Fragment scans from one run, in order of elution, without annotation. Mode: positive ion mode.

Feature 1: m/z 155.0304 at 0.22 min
- Major: 110.0721,93.0458
- Moderate: 83.0627,82.0546,81.0464
- Minor: 95.0625,111.0738

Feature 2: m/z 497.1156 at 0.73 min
- Major: 136.0621
- Moderate: 437.1547,348.0728,177.0332,293.0983,428.0370
- Minor: 261.1282,130.0502,184.0972,137.0660,231.0448,142.0844,438.1578

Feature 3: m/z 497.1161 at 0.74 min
- Major: 136.0621
- Moderate: 437.1538,348.0702,177.0336,261.1264
- Minor: 130.0498,293.0995,137.0631,428.0328,231.0438,259.1120

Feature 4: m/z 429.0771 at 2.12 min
- Major: 130.0509,191.0473
- Moderate: 172.0625,88.0236,375.0642,194.0449,261.0319,327.0445,259.0744,390.0766,267.0449,201.0538,154.0519
- Minor: 345.0594,186.9785,199.0502,174.0214,307.0770

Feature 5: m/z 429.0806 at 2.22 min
- Major: 130.0501,191.0488
- Moderate: 375.0664,172.0606,261.0372,259.0752,199.0379,194.0435,88.0235,267.0405,174.0215,344.0721
- Minor: 390.0752,327.0419,183.0464,307.0809,372.0849,217.0595

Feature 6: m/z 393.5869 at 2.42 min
- Major: 136.0621
- Moderate: 243.0887,359.1329
- Minor: 137.0630,341.1252,178.0729,232.0826,172.0895

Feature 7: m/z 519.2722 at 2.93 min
- Major: 475.1254,304.0730
- Moderate: 476.1290,189.0320,338.0979,315.0620,519.2750,297.0504,194.0415,130.0512,114.0935,110.0706,237.0845,142.0847,136.0757,387.1089,305.0745
- Minor: 212.0576

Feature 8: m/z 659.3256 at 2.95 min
- Major: 230.1133
- Moderate: 136.0756,459.1848,231.1160,213.0862,398.2058,388.1458
- Minor: 259.1021,84.0813,70.0666,169.0978,199.0704,256.0943,330.1445,200.1383,252.1697

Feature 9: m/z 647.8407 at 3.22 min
- Major: 647.8406
- Moderate: 519.7874,520.2914,257.1139,114.0913,142.0844
- Minor: 316.1657,533.2703,86.0976,245.1280,326.1357,136.0771,173.1272,200.1080,129.1034,303.1438,217.1340,120.0797

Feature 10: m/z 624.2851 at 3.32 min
- Major: 622.0281
- Moderate: 540.0056
- Minor: 477.9895

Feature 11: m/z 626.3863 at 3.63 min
- Major: 623.0317
- Moderate: 624.0338,325.1879,297.1930,212.1033,541.0077,626.3870,438.2721
- Minor: 410.2766,559.0190

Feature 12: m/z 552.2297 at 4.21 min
- Major: 552.2301
- Minor: 534.2243,524.2422

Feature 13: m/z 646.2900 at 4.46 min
- Major: 554.2454,555.2499
- Moderate: 572.2578
- Minor: 556.2497

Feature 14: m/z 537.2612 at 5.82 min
- Major: 123.0561,119.0863,135.0805
- Moderate: 120.0887,124.0596
- Minor: 107.0872,415.2115,281.1367,136.0841

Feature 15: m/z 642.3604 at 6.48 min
- Major: 339.2893,558.3193,188.0930
- Moderate: 340.2928,540.3096,152.0703,559.3230,122.0609,294.0746,220.0367,140.0704
- Minor: 206.1029,588.3281,341.2938,606.3403,134.0613

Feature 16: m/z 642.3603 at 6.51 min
- Major: 339.2900,558.3195
- Moderate: 188.0923,340.2925,140.0694,559.3192,540.3076,152.0727
- Minor: 122.0614,541.3132,294.0740,206.1013,220.0350,588.3259,607.3499,170.0807,250.0485

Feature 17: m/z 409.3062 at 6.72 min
- Major: 130.0503,147.0758

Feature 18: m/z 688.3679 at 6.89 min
- Major: 341.3030,166.0495,214.0716
- Moderate: 196.0603,342.3091,232.0808,604.3295,215.0731,465.2407,150.0566,197.0644,568.2967,526.2830,184.0612,395.2810
- Minor: 605.3328,634.3347,168.0687

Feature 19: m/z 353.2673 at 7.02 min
- Major: 351.3367,310.3111,333.3260
- Minor: 311.3098,227.0812,282.3263

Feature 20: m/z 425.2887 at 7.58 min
- Major: 425.2881
- Moderate: 365.1987,339.2237,357.2341
- Minor: 311.2955,355.2109,281.1370,331.2109,123.1181

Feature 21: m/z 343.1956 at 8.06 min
- Major: 343.1959
- Minor: 247.2400,171.0332,183.0323,121.1031

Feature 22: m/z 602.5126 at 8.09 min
- Major: 304.2617,321.2411
- Moderate: 305.2663,323.2545,322.2443,283.2645
- Minor: 265.2535,355.2099,135.1166

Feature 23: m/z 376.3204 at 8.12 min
- Major: 376.3191
- Moderate: 335.1648,337.2086
- Minor: 333.1522,352.1742,334.1688

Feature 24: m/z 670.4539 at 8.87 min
- Major: 670.4539
- Minor: 447.2969

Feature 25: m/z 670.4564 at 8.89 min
- Major: 670.4551
- Minor: 175.1320

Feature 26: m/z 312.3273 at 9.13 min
- Major: 312.3282
- Minor: 218.8712

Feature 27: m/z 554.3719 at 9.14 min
- Major: 554.3727,551.6326
- Moderate: 551.3240,552.3293,552.6328
- Minor: 551.3888,421.2362

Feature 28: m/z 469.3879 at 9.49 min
- Major: 469.3869,466.5380
- Moderate: 467.5395

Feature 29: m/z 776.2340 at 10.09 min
- Major: 355.0706,299.0624,359.0299,223.0653,371.1019
- Moderate: 356.0686,429.0899,285.0115,300.0650,357.0696,341.0169,281.0534,225.0437,358.0720,372.1039,361.0275,297.0839,360.0312

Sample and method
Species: Mus musculus
MS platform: impact
This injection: method: C18 RP-UHPLC, Bruker Maxis Impact, positive mode LC-MS/MS
Tags: GNPS, Metabolomics, mus musculus
Accession: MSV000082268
